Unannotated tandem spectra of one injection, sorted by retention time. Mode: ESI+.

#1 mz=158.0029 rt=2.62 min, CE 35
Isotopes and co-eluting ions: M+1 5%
# m/e	Relative intensity
54.9466	12
55.9342	4
60.9862	22
63.0019	5
70.9415	8
78.9967	100
79.9484	4
80.9447	13
97.0072	83
98.9551	4
106.9915	48
111.9679	9
116.9658	10
125.0021	21

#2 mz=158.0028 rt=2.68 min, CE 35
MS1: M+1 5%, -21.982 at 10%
# m/e	Relative intensity
43.0177	3
54.9466	11
60.9862	20
63.0019	3
70.9414	6
78.9967	100
80.9447	13
97.0072	83
98.9553	5
106.9916	45
111.9679	10
116.9658	11
125.0021	23
139.9817	3

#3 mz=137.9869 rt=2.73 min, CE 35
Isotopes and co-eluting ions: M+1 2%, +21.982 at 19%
# m/e	Relative intensity
55.9343	4
61.9467	2
67.0541	3
78.9494	100
81.0696	4
95.0853	3
96.9599	20
114.9705	51
124.9664	2
137.9864	11

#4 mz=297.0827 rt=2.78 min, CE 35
# m/e	Relative intensity
54.9573	7
56.9564	7
73.0465	100
75.0701	7
83.8647	7
91.0570	69
112.0727	7
113.0857	8
121.1592	7
225.0424	9
266.9983	30
281.0505	28
283.0300	22

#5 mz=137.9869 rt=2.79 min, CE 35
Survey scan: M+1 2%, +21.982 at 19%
# m/e	Relative intensity
67.0539	3
78.9494	100
79.0540	3
81.0695	7
95.0851	5
96.9599	21
114.9704	59
137.9865	12

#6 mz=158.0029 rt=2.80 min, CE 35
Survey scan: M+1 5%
# m/e	Relative intensity
54.9466	9
55.9341	3
60.9862	19
70.9414	7
72.9368	3
78.9967	100
79.9485	4
80.9447	10
97.0072	86
98.9552	4
106.9915	56
111.9679	8
116.9657	8
125.0020	24

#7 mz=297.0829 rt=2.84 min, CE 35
# m/e	Relative intensity
54.9124	7
61.0101	6
73.0465	100
91.0570	54
117.1161	5
141.9983	7
225.0422	10
265.0191	8
266.9984	26
281.0507	27
282.6958	7
283.0300	16
294.0381	6

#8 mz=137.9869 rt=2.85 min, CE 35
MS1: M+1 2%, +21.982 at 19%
# m/e	Relative intensity
65.0384	2
67.0541	2
78.9494	100
81.0695	5
95.0853	3
96.9599	16
114.9704	52
137.9863	13

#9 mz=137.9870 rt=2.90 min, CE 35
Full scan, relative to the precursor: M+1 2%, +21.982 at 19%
# m/e	Relative intensity
55.9341	3
61.9468	2
67.0540	2
78.9493	92
81.0695	8
95.0851	3
96.9599	18
114.9704	100
137.9862	12

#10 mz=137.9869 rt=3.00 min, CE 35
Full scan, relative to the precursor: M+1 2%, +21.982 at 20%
# m/e	Relative intensity
41.0385	2
55.9342	3
67.0540	3
78.9494	100
79.0539	2
81.0695	6
95.0854	3
96.9599	19
114.9704	96
137.9863	13

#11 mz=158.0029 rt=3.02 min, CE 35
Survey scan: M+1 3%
# m/e	Relative intensity
54.9466	11
55.9341	5
58.0648	7
60.9862	20
63.0018	3
70.9415	6
78.9967	100
80.9447	13
97.0072	96
98.9551	4
106.9915	52
111.9679	8
116.9658	9
125.0021	20

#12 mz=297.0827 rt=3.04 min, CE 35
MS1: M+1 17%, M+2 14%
# m/e	Relative intensity
61.0101	7
67.9995	6
73.0465	100
76.0119	7
91.0570	55
157.1997	7
217.2366	6
225.0423	18
227.0215	8
266.9986	33
281.0500	26
283.0299	29

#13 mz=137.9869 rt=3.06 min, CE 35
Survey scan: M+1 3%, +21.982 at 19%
# m/e	Relative intensity
65.0382	3
67.0540	3
78.9494	100
79.0539	2
81.0695	6
95.0852	4
96.0886	2
96.9599	20
114.9704	63
137.9863	11

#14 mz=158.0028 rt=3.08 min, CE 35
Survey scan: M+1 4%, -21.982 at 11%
# m/e	Relative intensity
43.0177	3
54.9467	11
55.9342	3
58.0649	14
60.9862	23
63.0019	4
70.9415	7
78.9967	100
80.9447	11
97.0072	84
106.9916	47
111.9680	9
116.9658	8
125.0021	20

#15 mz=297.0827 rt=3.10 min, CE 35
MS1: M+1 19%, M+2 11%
# m/e	Relative intensity
63.8865	5
73.0465	100
91.0570	58
122.9080	6
164.0789	6
225.0424	16
266.9986	26
281.0506	21
283.0302	23

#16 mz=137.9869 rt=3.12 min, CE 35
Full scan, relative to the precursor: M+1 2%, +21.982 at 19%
# m/e	Relative intensity
78.9494	100
81.0695	6
95.0855	2
96.9599	20
114.9704	54
137.9864	9

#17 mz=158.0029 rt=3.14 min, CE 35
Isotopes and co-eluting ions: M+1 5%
# m/e	Relative intensity
54.9466	9
55.9341	4
58.0649	4
60.9862	19
63.0018	4
70.9415	6
78.9967	100
80.9447	9
97.0072	86
98.9552	3
106.9915	52
111.9679	9
116.9658	10
125.0021	20

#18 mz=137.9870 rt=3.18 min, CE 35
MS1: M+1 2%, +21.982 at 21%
# m/e	Relative intensity
55.0541	2
61.9467	2
67.0540	2
78.9494	100
81.0696	7
95.0855	3
96.9599	23
114.9704	58
137.9864	12

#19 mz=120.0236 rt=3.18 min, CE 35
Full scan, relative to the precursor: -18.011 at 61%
# m/e	Relative intensity
56.0493	4
56.9646	2
58.0649	3
59.9301	2
60.9862	30
65.0384	4
70.9581	2
78.9967	99
79.0174	2
88.9923	3
92.0571	3
97.0072	100
102.0126	13
120.0232	32

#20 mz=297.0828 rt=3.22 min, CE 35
# m/e	Relative intensity
73.0465	100
91.0571	68
96.0236	6
141.0303	6
225.0424	19
233.1208	7
265.0191	8
266.9987	23
281.0504	22
283.0306	18
289.2046	7

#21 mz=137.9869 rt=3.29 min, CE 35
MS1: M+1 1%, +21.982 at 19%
# m/e	Relative intensity
61.9468	3
78.9494	90
81.0695	6
92.0490	2
95.0851	3
96.9599	16
114.9704	100
137.9863	15

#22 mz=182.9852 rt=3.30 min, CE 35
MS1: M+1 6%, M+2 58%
# m/e	Relative intensity
43.0177	5
55.9341	3
56.9420	94
67.0539	3
72.9368	42
74.9525	3
80.9447	6
90.9473	14
95.0852	3
97.9684	8
113.9633	100
116.9659	4
131.9738	9
141.9582	8

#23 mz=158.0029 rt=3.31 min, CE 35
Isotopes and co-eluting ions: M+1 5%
# m/e	Relative intensity
54.9467	12
55.9341	4
60.9862	20
63.0019	4
70.9415	6
78.9967	100
80.9447	13
97.0072	85
98.9553	4
106.9916	52
111.9679	9
116.9657	10
125.0021	22
139.9819	3

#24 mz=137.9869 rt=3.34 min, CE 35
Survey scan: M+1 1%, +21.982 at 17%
# m/e	Relative intensity
41.0385	2
67.0540	3
78.9494	98
81.0695	8
82.0731	3
95.0852	5
96.9599	19
114.9704	100
137.9863	16

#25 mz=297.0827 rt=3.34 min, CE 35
# m/e	Relative intensity
58.0205	6
61.0821	5
66.9870	5
73.0465	100
81.0696	8
84.9594	6
91.0570	57
110.1138	6
225.0420	9
228.9998	7
250.0052	6
266.9985	25
281.0503	33
283.0301	27

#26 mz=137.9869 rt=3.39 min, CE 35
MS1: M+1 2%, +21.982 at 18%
# m/e	Relative intensity
41.0385	2
78.9495	100
81.0695	5
95.0853	3
96.9600	24
114.9705	57
137.9865	10

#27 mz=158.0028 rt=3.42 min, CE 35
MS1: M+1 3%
# m/e	Relative intensity
54.9466	8
55.9341	3
60.9862	9
70.9415	6
78.9967	49
80.9447	8
88.9519	3
97.0072	100
106.9915	28
111.9678	6
115.9695	3
116.9657	10
125.0020	29

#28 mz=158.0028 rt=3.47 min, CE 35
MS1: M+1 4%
# m/e	Relative intensity
54.9466	13
55.9341	3
60.9862	21
70.9415	8
78.9967	100
79.9485	4
80.9447	11
97.0072	83
98.9553	3
106.9915	47
111.9679	10
116.9658	9
125.0021	21
139.9818	3

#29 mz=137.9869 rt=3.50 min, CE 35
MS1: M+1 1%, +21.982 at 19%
# m/e	Relative intensity
78.9494	100
81.0695	4
95.0852	5
96.9600	19
114.9705	56
137.9865	10

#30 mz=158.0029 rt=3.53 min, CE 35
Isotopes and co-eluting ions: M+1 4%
# m/e	Relative intensity
54.9466	13
55.9341	4
60.9862	22
63.0018	5
70.9415	9
78.9967	100
79.9485	4
80.9447	14
97.0072	97
98.9552	4
106.9915	52
111.9679	9
116.9658	8
125.0020	22

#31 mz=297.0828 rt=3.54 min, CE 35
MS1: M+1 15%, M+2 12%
# m/e	Relative intensity
73.0465	100
85.1002	6
91.0571	55
123.0804	6
147.8163	6
166.0630	6
183.1049	6
225.0421	14
265.0191	9
266.9986	25
281.0509	28
283.0301	20

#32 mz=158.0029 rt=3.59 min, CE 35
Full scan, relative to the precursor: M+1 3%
# m/e	Relative intensity
54.9466	13
55.9341	5
60.9862	22
70.9415	9
78.9967	100
79.9486	4
80.9447	14
97.0072	90
98.9552	5
106.9916	47
111.9679	9
116.9658	11
125.0021	20
139.9815	3

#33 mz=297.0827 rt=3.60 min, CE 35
# m/e	Relative intensity
57.0697	10
62.0114	6
73.0465	100
91.0570	55
180.8163	6
182.9681	6
225.0428	13
266.9986	25
281.0500	15
283.0306	22
286.8052	7

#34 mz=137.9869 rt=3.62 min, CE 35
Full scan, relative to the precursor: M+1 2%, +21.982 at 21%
# m/e	Relative intensity
78.9494	100
81.0695	6
95.0851	5
96.9599	23
114.9705	62
137.9864	13

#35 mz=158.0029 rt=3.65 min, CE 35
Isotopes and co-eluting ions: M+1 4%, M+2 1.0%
# m/e	Relative intensity
54.9466	12
55.9342	4
60.9862	23
63.0018	3
70.9415	7
78.9967	100
79.9485	5
80.9447	14
97.0072	86
98.9552	4
106.9916	51
111.9679	8
116.9658	10
125.0021	20

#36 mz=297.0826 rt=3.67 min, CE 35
# m/e	Relative intensity
69.0696	6
73.0465	100
91.0570	52
153.8748	5
202.9482	5
209.0103	7
225.0427	12
227.0211	7
236.7529	6
256.0518	7
263.8654	7
266.9984	19
281.0505	23
283.0294	17

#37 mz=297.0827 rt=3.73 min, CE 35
# m/e	Relative intensity
73.0465	100
91.0571	54
94.9713	6
101.0917	5
198.9919	7
199.1272	6
225.0426	11
235.8229	6
266.9985	25
281.0509	19
283.0304	22

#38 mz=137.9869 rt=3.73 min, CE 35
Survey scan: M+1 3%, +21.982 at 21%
# m/e	Relative intensity
61.9468	3
67.0541	2
78.9495	100
81.0696	6
95.0853	4
96.9599	20
114.9705	53
137.9864	11

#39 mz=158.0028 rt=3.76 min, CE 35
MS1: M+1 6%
# m/e	Relative intensity
54.9466	13
55.9341	5
60.9862	22
63.0019	6
70.9415	10
78.9967	100
79.9485	5
80.9447	15
97.0072	91
98.9551	4
106.9915	56
111.9679	9
116.9658	8
125.0021	22

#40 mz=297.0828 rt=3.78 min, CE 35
# m/e	Relative intensity
68.9448	7
73.0465	100
83.0218	6
91.0570	58
150.0750	7
156.8215	6
225.0429	21
266.9985	22
275.9572	6
281.0507	33
283.0300	18
285.8708	6
285.9171	6

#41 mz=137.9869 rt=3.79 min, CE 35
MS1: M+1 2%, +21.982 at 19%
# m/e	Relative intensity
41.0385	3
67.0539	3
78.9494	100
81.0696	7
95.0851	2
96.9599	18
114.9704	52
137.9864	9

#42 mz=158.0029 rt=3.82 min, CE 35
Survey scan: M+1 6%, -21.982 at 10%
# m/e	Relative intensity
54.9466	14
55.9342	4
60.9862	22
63.0019	4
70.9415	8
78.9967	100
79.9486	4
80.9447	11
97.0072	77
98.9552	4
106.9915	46
111.9680	9
116.9657	9
125.0021	20

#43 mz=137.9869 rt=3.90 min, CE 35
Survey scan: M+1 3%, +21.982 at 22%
# m/e	Relative intensity
78.9495	100
81.0695	6
95.0851	4
96.9600	18
110.0600	2
114.9705	60
137.9864	10

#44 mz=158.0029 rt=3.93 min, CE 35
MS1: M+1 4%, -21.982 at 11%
# m/e	Relative intensity
54.9467	14
55.9342	5
60.9862	23
63.0019	4
70.9415	9
78.9967	100
79.9485	5
80.9447	14
97.0073	97
106.9916	48
111.9680	11
116.9658	10
125.0021	21
139.9818	4

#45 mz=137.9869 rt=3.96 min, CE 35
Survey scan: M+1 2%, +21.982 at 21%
# m/e	Relative intensity
67.0539	3
78.9494	100
81.0695	8
95.0853	4
96.9600	21
110.0597	2
114.9704	57
137.9865	11

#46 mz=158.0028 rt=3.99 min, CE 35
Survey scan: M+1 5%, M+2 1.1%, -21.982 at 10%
# m/e	Relative intensity
41.0384	4
54.9466	14
55.9341	4
60.9862	24
70.9415	9
78.9967	100
79.9485	5
80.9447	14
97.0072	93
98.9551	4
106.9916	55
111.9679	10
116.9658	11
125.0021	21

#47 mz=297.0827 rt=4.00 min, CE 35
# m/e	Relative intensity
73.0465	100
80.0437	4
81.0697	8
91.0570	46
158.8630	5
225.0426	7
227.0215	6
241.1860	5
266.9986	17
281.0503	26
283.0298	22

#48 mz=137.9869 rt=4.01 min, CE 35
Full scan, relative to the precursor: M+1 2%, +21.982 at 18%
# m/e	Relative intensity
67.0540	2
78.9494	100
81.0695	5
95.0853	2
96.9599	17
114.9704	43
137.9864	9

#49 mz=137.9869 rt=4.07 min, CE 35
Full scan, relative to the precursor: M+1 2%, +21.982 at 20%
# m/e	Relative intensity
55.0541	3
67.0541	3
78.9494	100
81.0695	6
95.0851	4
96.9599	21
114.9704	59
137.9863	11

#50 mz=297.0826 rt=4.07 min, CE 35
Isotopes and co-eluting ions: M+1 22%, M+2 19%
# m/e	Relative intensity
56.9559	6
65.0893	6
73.0465	100
91.0570	56
115.0802	6
165.1993	6
178.7931	6
183.9568	7
204.8611	6
225.0423	11
265.0193	8
266.9982	25
281.0509	24
283.0298	12

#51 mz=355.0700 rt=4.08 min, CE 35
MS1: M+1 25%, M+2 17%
# m/e	Relative intensity
61.0102	4
73.0465	100
74.0461	17
74.0499	10
91.0571	65
92.0567	11
92.0604	8
94.0750	2
211.1590	2
268.9785	3
269.9779	8
285.0099	4
286.0094	12
340.8260	2

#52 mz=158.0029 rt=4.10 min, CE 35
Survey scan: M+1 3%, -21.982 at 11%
# m/e	Relative intensity
54.9467	14
55.9342	5
60.9862	20
63.0019	5
70.9415	10
78.9967	100
79.9485	4
80.9447	10
97.0072	88
98.9551	4
106.9915	45
111.9678	9
116.9658	9
125.0021	20

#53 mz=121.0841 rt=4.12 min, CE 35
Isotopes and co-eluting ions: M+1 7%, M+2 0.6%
# m/e	Relative intensity
78.0419	5
78.9968	9
79.0451	8
92.0571	8
93.0606	13
94.0728	6
95.0489	11
95.0761	15
96.0521	32
97.0075	10
97.0555	22
104.0571	7
105.0606	100
106.0478	6

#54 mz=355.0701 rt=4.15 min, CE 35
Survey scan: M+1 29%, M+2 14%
# m/e	Relative intensity
53.0568	2
61.0102	5
73.0465	100
74.0461	19
74.0498	12
91.0570	84
92.0566	13
92.0603	10
120.0804	2
176.0111	2
268.9786	4
269.9777	4
285.0094	6
286.0089	14

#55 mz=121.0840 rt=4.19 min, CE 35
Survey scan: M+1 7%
# m/e	Relative intensity
68.0382	5
92.0574	8
93.0606	15
94.0728	5
95.0488	7
95.0761	8
96.0521	30
97.0555	23
104.0571	9
105.0605	100
106.0477	8

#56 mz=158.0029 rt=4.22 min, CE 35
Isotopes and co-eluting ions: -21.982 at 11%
# m/e	Relative intensity
54.9466	16
55.9342	6
60.9862	20
70.9415	8
78.9967	100
79.9485	4
80.9447	15
97.0072	89
98.9552	5
106.9916	54
111.9679	10
115.9696	4
116.9658	9
125.0021	24

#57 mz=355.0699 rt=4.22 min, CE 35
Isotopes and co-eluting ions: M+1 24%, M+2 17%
# m/e	Relative intensity
59.9813	2
61.0102	3
73.0465	100
74.0460	15
74.0498	10
91.0570	75
92.0565	14
92.0603	9
115.0299	3
268.9771	4
269.9778	8
285.0089	8
286.0090	18
287.0060	3

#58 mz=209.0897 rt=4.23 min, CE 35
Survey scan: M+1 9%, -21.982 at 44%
# m/e	Relative intensity
43.0178	24
45.0333	39
55.0540	22
59.0490	19
74.0233	20
80.9448	21
94.0646	48
103.0389	16
116.9660	26
118.0643	21
123.1310	16
136.0755	18
148.0191	16
209.0892	100

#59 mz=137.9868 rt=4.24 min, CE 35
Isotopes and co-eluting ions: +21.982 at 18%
# m/e	Relative intensity
61.9467	2
67.0540	3
78.9494	100
79.0539	2
81.0695	7
95.0851	5
96.9599	21
114.9704	59
137.9863	12

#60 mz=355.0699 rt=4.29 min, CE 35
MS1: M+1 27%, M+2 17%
# m/e	Relative intensity
61.0102	4
73.0465	100
74.0461	17
74.0499	14
75.0257	3
75.0434	2
91.0570	80
92.0566	13
92.0604	7
268.9776	4
269.9776	5
285.0095	6
285.1025	2
286.0091	14

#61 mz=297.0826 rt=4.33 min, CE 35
# m/e	Relative intensity
61.9982	6
69.9015	5
72.0809	5
73.0465	100
86.9939	6
90.9550	5
91.0570	54
92.0003	5
225.0428	12
265.0203	8
266.9988	18
281.0505	26
283.0296	19

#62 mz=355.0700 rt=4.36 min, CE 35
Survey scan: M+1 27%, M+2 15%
# m/e	Relative intensity
61.0102	3
73.0465	100
74.0460	16
74.0498	11
75.0434	3
79.0206	2
91.0570	61
92.0565	15
92.0602	8
268.9774	2
269.9779	8
285.0085	4
286.0092	12

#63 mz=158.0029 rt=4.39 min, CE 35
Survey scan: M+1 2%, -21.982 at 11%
# m/e	Relative intensity
54.9467	12
55.9342	5
60.9862	18
70.9415	11
78.9967	100
79.9486	5
80.9447	10
97.0073	84
98.9553	3
106.9916	51
111.9679	10
115.9697	4
116.9659	10
125.0022	25

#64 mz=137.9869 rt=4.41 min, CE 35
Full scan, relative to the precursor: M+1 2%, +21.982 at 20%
# m/e	Relative intensity
41.0385	2
65.0383	2
67.0539	3
78.9494	100
81.0695	6
95.0850	4
96.0886	2
96.9599	22
114.9705	60
137.9864	10

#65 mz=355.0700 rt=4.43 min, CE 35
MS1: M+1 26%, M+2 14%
# m/e	Relative intensity
62.9894	3
73.0465	100
74.0461	15
74.0499	13
75.0257	3
75.0434	2
79.0208	2
91.0570	80
92.0566	14
92.0604	8
268.9774	3
269.9778	7
285.0089	6
286.0091	13

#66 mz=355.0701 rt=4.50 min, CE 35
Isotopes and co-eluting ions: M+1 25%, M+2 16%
# m/e	Relative intensity
61.0102	4
73.0465	100
74.0461	19
74.0499	11
91.0571	79
92.0566	13
92.0604	8
268.9776	4
269.9783	5
285.0088	6
286.0097	12

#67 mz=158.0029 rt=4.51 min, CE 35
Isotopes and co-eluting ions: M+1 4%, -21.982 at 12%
# m/e	Relative intensity
54.9467	14
55.9342	5
60.9862	21
63.0018	4
70.9415	10
78.9967	100
79.9485	6
80.9447	14
97.0072	94
98.9552	4
106.9916	55
111.9680	14
116.9658	11
125.0021	22

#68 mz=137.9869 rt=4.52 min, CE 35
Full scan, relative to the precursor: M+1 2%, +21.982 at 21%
# m/e	Relative intensity
61.9468	3
67.0540	4
78.9494	87
81.0695	8
95.0852	5
96.9599	16
114.9704	100
137.9863	12

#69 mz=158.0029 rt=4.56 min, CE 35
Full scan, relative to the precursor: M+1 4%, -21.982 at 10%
# m/e	Relative intensity
43.0177	4
54.9467	14
60.9862	20
70.9415	11
78.9967	100
79.9485	6
80.9447	14
97.0072	89
98.9551	5
106.9916	45
111.9679	11
115.9696	4
116.9657	10
125.0021	21

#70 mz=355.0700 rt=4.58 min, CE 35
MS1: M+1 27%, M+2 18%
# m/e	Relative intensity
61.0103	4
62.9895	3
73.0465	100
74.0460	19
74.0498	10
91.0570	86
92.0566	19
92.0603	10
118.1042	3
269.9777	5
285.0092	7
286.0098	19

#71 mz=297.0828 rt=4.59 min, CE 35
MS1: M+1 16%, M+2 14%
# m/e	Relative intensity
61.0102	5
69.0800	5
73.0465	100
75.0258	5
91.0570	53
132.9355	5
188.7805	6
225.0424	8
265.0192	5
266.9987	16
281.0501	20
283.0300	16

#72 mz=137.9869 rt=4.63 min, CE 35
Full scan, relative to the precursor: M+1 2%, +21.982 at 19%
# m/e	Relative intensity
61.9467	2
67.0541	2
78.9494	100
81.0695	7
95.0851	5
96.9599	20
114.9704	59
137.9863	12

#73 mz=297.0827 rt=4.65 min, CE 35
# m/e	Relative intensity
58.0204	6
73.0465	100
82.0067	5
91.0570	61
172.9604	7
225.0420	16
266.9980	24
281.0503	30
283.0300	22

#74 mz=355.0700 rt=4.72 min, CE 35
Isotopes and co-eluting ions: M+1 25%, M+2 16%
# m/e	Relative intensity
61.0102	3
73.0465	100
74.0460	14
74.0498	11
75.0258	3
75.0434	3
91.0570	68
92.0565	13
92.0604	10
93.0539	2
268.9772	3
269.9779	6
285.0093	6
286.0092	14

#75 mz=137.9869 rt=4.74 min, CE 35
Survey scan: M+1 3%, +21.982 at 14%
# m/e	Relative intensity
61.9467	3
67.0540	3
78.9494	100
81.0696	8
95.0852	4
96.9600	23
114.9704	53
137.9863	9

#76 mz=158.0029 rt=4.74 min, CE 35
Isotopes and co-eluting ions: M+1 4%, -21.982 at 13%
# m/e	Relative intensity
43.0177	5
54.9466	14
55.9341	4
60.9862	23
70.9415	10
78.9967	100
79.9485	7
80.9447	12
97.0072	96
98.9552	5
106.9915	55
111.9679	12
116.9658	11
125.0020	24

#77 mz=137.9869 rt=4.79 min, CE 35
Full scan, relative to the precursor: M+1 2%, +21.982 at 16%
# m/e	Relative intensity
67.0541	2
78.9494	100
81.0695	5
95.0852	3
96.9599	20
114.9704	50
137.9863	9

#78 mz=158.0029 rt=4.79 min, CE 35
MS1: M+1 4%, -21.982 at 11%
# m/e	Relative intensity
43.0177	4
54.9466	11
55.9341	6
60.9862	19
70.9415	8
78.9967	100
79.9485	4
80.9447	14
97.0072	80
106.9915	50
111.9680	10
115.9695	4
116.9657	10
125.0021	24

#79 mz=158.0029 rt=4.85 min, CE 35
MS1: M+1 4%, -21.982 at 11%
# m/e	Relative intensity
54.9466	12
55.9342	7
60.9862	23
63.0019	5
70.9415	8
78.9967	100
79.9484	5
80.9447	15
97.0072	84
98.9553	5
106.9915	54
111.9678	7
116.9657	11
125.0021	24

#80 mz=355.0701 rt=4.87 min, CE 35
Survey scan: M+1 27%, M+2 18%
# m/e	Relative intensity
59.0560	3
61.0102	5
73.0465	100
74.0460	18
74.0498	9
75.0259	5
75.0432	4
91.0570	83
92.0566	16
92.0603	10
268.9775	3
269.9787	7
285.0087	8
286.0093	12

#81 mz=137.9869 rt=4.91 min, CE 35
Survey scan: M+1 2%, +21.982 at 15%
# m/e	Relative intensity
41.0385	3
61.9468	3
78.9494	100
79.0539	2
81.0696	6
95.0850	4
96.9599	20
114.9704	53
137.9863	11

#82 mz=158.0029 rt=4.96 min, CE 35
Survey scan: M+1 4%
# m/e	Relative intensity
54.9466	9
55.9342	5
57.0696	3
60.9862	22
63.0019	4
70.9415	5
78.9967	100
80.9447	10
97.0072	84
98.9552	3
106.9916	56
111.9679	6
116.9657	7
125.0021	22

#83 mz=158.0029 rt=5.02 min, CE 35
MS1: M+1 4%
# m/e	Relative intensity
54.9466	3
55.9342	3
60.9862	10
70.9414	4
78.9967	42
80.9447	7
97.0072	100
106.9915	24
111.9680	2
116.9657	8
125.0021	25
139.9817	2

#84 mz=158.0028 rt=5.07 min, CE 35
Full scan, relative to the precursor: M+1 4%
# m/e	Relative intensity
54.9466	4
55.9341	3
60.9862	21
63.0018	4
70.9415	3
78.9967	100
79.9487	2
80.9447	11
97.0072	90
98.9552	3
106.9915	55
111.9678	5
116.9657	6
125.0021	21

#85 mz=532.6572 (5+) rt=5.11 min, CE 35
# m/e	Relative intensity
110.0711	20
181.0607	14
217.0817	46
245.0768	35
529.4558	11
532.6568	33
586.7923	32
587.0430	40
587.2934	27
587.5441	11
604.5518	64
604.8021	100
605.0526	80
605.3036	28

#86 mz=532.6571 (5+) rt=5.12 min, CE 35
# m/e	Relative intensity
110.0709	22
217.0814	52
245.0764	41
529.2550	18
532.6560	20
586.7924	34
587.0423	39
587.2927	28
604.5513	62
604.8018	100
605.0523	63
605.3032	38
605.5535	21
629.3345	15

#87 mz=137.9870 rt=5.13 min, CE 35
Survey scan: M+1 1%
# m/e	Relative intensity
55.9341	5
67.0540	2
78.9494	100
81.0695	4
95.0853	2
96.9599	19
114.9704	55
137.9865	9

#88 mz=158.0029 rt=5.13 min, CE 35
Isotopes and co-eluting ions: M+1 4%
# m/e	Relative intensity
54.9466	3
55.9341	4
60.9862	21
63.0019	4
70.9415	3
75.9350	3
78.9967	100
80.9447	9
97.0072	92
98.9551	3
106.9915	52
111.9680	3
116.9658	8
125.0021	22

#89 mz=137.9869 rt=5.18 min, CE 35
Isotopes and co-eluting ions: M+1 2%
# m/e	Relative intensity
55.9341	5
78.9494	100
81.0695	4
95.0853	3
96.9599	22
110.0601	2
114.9705	51
137.9865	9

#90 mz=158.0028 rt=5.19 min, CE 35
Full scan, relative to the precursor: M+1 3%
# m/e	Relative intensity
54.9466	3
55.9341	4
60.9862	20
63.0018	3
75.9351	2
78.9967	100
80.9447	9
97.0072	88
98.9553	2
106.9915	49
115.9698	2
116.9658	7
125.0021	22

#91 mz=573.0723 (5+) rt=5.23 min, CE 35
# m/e	Relative intensity
110.0708	19
175.0895	22
573.0714	100
665.5684	30
665.8206	43
666.0703	47
666.3201	18
683.5781	25
683.8281	33
782.0526	20
782.3884	25
782.7235	18
806.0663	16
806.4007	17

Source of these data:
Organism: Homo sapiens
Acquired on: Thermo Orbitrap Fusion Lumos Tribrid
Study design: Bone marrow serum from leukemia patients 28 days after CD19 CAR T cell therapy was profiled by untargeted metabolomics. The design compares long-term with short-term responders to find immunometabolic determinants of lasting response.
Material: bone marrow serum
Clinical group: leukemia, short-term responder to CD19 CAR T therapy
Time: day 28 after CAR T infusion
Treatment: CD19 CAR T cell therapy
Method: reversed-phase positive
Data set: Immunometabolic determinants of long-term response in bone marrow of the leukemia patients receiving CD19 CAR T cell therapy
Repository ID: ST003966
